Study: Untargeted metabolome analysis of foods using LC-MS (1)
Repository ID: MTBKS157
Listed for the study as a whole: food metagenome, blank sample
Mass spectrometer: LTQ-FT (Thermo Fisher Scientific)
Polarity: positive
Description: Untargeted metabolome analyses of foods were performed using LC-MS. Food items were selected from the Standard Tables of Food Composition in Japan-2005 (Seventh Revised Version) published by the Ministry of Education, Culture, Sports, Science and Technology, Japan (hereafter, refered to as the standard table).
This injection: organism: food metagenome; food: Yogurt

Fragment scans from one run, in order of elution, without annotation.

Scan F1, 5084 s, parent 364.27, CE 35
strong (>30%): 290.169 305.117 346.095 347.097
medium (5-30%): 132.982 141.003 164.969 179.025 202.843 209.137 241.198 245.043 247.119 266.025 278.837 296.865 315.040 319.958 321.234 326.224 348.373 355.818
weak (<5%): 148.961 169.070 182.782 228.931 253.291 295.303 328.284

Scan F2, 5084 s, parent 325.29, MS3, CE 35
strong (>30%): 307.294
medium (5-30%): 111.277 135.081 166.982 169.263 170.994 177.086 185.125 193.213 247.359 255.409 271.212 283.201 289.089 291.511 308.045
weak (<5%): 114.348 123.228 131.117 164.964 191.227 198.255 265.242 280.862

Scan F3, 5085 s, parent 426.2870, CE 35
strong (>30%): 389.994 408.089
medium (5-30%): 177.167 191.109 208.111 239.071 265.332 311.168 350.259 357.039 367.430 382.174 391.122 394.946 409.216 409.833 411.216
weak (<5%): 124.857 147.082 161.132 242.828 259.244 266.064 266.887 269.293 296.268 302.788 326.187 327.298 328.351 335.657 368.421

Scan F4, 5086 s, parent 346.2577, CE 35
strong (>30%): 275.332 279.313 293.206 328.354 329.275
medium (5-30%): 112.864 126.882 135.096 141.083 145.175 152.971 168.961 183.164 197.225 207.169 210.942 235.266 251.124 255.028 283.089 297.175 314.818
weak (<5%): 146.909 228.273 243.776 284.879 290.307

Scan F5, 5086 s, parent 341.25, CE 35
strong (>30%): 325.285
medium (5-30%): 307.071 326.219
weak (<5%): 181.063 283.097

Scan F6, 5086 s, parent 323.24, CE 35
strong (>30%): 129.038 143.128 166.945 264.014 268.229 277.245 281.077 287.336 305.155
medium (5-30%): 109.025 116.902 123.146 125.064 125.898 133.026 144.869 148.947 153.048 161.159 185.156 197.109 200.939 205.185 223.109 241.251 247.195 253.164

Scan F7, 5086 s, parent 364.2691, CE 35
strong (>30%): 305.205 318.050 320.375 345.881 347.125
medium (5-30%): 156.142 203.215 228.796 295.075 329.044 332.715
weak (<5%): 315.269

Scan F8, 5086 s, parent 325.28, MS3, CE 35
strong (>30%): 307.406
medium (5-30%): 156.916 183.076 203.035 211.085 225.091 247.153 249.166 283.337 289.230
weak (<5%): 139.288 164.931 179.092 192.992 221.089

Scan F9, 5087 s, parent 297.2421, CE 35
strong (>30%): 279.157
medium (5-30%): 183.067 221.123 237.214 239.192
weak (<5%): 243.234 280.013

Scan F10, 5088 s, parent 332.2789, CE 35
strong (>30%): 203.021 296.185 315.073
medium (5-30%): 157.073 183.161 209.864 217.082 279.337 281.225 300.191

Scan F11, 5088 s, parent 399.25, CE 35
strong (>30%): 269.271 297.245 311.281 381.386
medium (5-30%): 179.205 227.048 241.150 249.126 255.163 256.952 265.160 267.319 271.199 275.943 283.214 313.364 314.021 325.362 327.303 329.053 363.178 382.196
weak (<5%): 151.000 163.046 191.109 213.136 237.196 285.279 371.203

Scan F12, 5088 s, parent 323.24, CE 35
strong (>30%): 123.159 146.939 157.168 167.034 171.150 263.313 305.228
medium (5-30%): 95.109 99.138 110.950 126.920 133.087 139.165 143.161 145.081 152.983 154.015 154.998 161.064 165.120 185.171 195.073 196.799 199.202 211.228 223.038 225.179 246.922 249.285 263.948 268.317 277.257 281.322 286.854
weak (<5%): 141.000 288.288

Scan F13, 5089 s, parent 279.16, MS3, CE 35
strong (>30%): 97.143 110.990 121.055 136.581 149.283 193.379 243.290
medium (5-30%): 112.822 169.078 183.160 197.125 220.997 261.485

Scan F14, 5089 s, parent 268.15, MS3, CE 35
strong (>30%): 212.038
medium (5-30%): 252.127

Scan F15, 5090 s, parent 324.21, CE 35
strong (>30%): 268.164

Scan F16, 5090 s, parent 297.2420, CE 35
strong (>30%): 279.261
medium (5-30%): 239.249
weak (<5%): 183.096 251.202 261.191

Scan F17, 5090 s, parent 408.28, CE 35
strong (>30%): 390.675
medium (5-30%): 129.169 142.940 154.956 169.216 221.178 231.068 263.059 265.168 265.983 271.246 276.212 282.095 285.118 299.109 304.215 318.937 337.199 342.664 356.223 358.074 362.933 366.742 372.287 373.190 390.019
weak (<5%): 193.041 195.227 213.045 267.167 325.349 326.879 343.361 367.380

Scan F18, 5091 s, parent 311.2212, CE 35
strong (>30%): 293.207
medium (5-30%): 211.072 253.155 275.223
weak (<5%): 282.953

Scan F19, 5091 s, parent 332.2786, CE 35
strong (>30%): 197.220 223.139 279.348 300.710 315.297
medium (5-30%): 114.046 139.019 173.828 175.140 212.873 215.217 232.232 235.267 239.214 282.932 297.019 310.980

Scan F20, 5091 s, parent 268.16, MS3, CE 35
strong (>30%): 212.144
weak (<5%): 252.132

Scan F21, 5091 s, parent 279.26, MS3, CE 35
strong (>30%): 221.157 237.316 243.245 261.227
medium (5-30%): 93.273 94.820 108.973 120.973 131.378 133.177 137.210 147.150 162.896 165.322 169.101 173.072 182.997 189.291 197.218 203.305 219.107
weak (<5%): 96.815 122.935 125.019 134.848 140.970 149.097 151.107 153.209 167.140 171.109 249.963 251.091

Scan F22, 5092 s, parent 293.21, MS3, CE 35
strong (>30%): 123.054 209.426 235.194 275.227
medium (5-30%): 108.898 127.168 140.810 152.931 158.992 172.952 177.369 179.121 191.304 193.257 211.070 215.651 219.201 239.081 242.936 251.274 265.034
weak (<5%): 130.785 195.248

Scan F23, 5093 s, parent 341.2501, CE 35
strong (>30%): 323.356
medium (5-30%): 231.064 247.308 305.309

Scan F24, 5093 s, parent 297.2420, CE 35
strong (>30%): 279.185
medium (5-30%): 211.260 239.286 261.037
weak (<5%): 139.004 225.068 237.152

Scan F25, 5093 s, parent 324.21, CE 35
strong (>30%): 268.162

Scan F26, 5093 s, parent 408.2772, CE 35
strong (>30%): 253.152 373.063 390.303
medium (5-30%): 137.035 146.960 187.156 245.013 251.212 257.256 273.131 336.100 377.181

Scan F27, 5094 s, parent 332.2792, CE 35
strong (>30%): 279.196 283.061 314.145 314.951
medium (5-30%): 112.917 135.007 141.106 145.051 165.018 166.797 172.925 181.086 221.115 223.061 238.122 247.096 253.204 254.174 261.289 289.190 297.015 301.025 323.338
weak (<5%): 272.121

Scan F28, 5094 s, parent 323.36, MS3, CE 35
strong (>30%): 133.097 183.003 305.278
medium (5-30%): 121.129 140.921 168.969 170.985 181.263 191.268 197.220 204.920 219.199 222.764 245.198 247.287 261.311 279.362 303.357
weak (<5%): 163.178

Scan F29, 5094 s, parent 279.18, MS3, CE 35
strong (>30%): 109.017 203.149 221.249 261.318
medium (5-30%): 80.975 83.029 95.077 96.946 131.005 135.173 136.818 147.132 148.976 163.286 165.008 169.184 175.190 183.094 191.108 195.379 197.016 201.292 219.278 237.075 243.358 249.023
weak (<5%): 112.969 151.380 189.079 235.511

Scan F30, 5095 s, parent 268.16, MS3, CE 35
strong (>30%): 212.044
medium (5-30%): 252.249

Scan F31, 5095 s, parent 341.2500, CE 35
strong (>30%): 323.346
medium (5-30%): 247.095
weak (<5%): 135.119

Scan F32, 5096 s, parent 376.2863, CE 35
strong (>30%): 341.381 358.127 359.030
medium (5-30%): 173.082 207.862 228.093 269.240 316.122 317.279 327.250
weak (<5%): 175.157 194.965 207.205 226.786 300.890 323.123

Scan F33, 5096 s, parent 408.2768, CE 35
strong (>30%): 341.345 390.229 391.268
medium (5-30%): 133.020 143.153 147.014 158.054 169.127 201.158 236.221 239.071 243.239 255.254 267.110 297.355 331.176 336.225 338.677 359.250 363.125 366.070 373.034 377.066
weak (<5%): 157.046 203.256 245.115 248.965 259.313 282.082 325.224 344.755

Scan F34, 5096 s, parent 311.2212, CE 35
strong (>30%): 293.237
medium (5-30%): 197.061 253.210 275.240
weak (<5%): 222.862 229.109 264.188

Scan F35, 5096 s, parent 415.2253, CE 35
strong (>30%): 397.464
medium (5-30%): 141.003 241.233 277.201 285.003 286.199 303.195 311.993 313.328 327.205 341.142 343.380 352.394 365.281 366.214 368.996 383.440 384.419 385.178 388.671 396.436 398.268 406.428
weak (<5%): 149.152 171.100 215.090 220.138 225.141 259.211 265.084 269.210 297.926 300.955 329.107 357.059

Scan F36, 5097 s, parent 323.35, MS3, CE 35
strong (>30%): 183.028 305.296
medium (5-30%): 128.949 135.052 137.181 143.027 149.173 153.079 156.954 161.237 163.115 168.861 189.304 197.236 206.948 209.097 219.211 245.187 247.395 281.345 287.218 295.020
weak (<5%): 105.077 121.076 147.033 155.160 165.049 166.997 177.381 215.215 255.022 267.460 277.303 285.685

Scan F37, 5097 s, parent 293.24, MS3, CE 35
strong (>30%): 153.191 181.104 209.135 235.215 251.163 275.193
medium (5-30%): 110.965 123.006 135.154 139.086 141.055 151.073 164.772 197.330 211.189 233.202 257.016 265.389
weak (<5%): 183.088

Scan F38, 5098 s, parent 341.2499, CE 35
strong (>30%): 323.267
medium (5-30%): 247.255
weak (<5%): 231.018 259.267 299.258 305.306

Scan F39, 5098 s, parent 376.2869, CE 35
strong (>30%): 341.128 359.132
medium (5-30%): 150.964 309.346 311.242 317.096 326.948 355.838 358.203

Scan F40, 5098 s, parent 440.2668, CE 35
strong (>30%): 409.132 422.203
medium (5-30%): 128.872 203.235 209.034 221.220 252.004 277.119 307.066 316.909 352.998 357.171 366.105 385.072 391.349 423.717
weak (<5%): 402.051
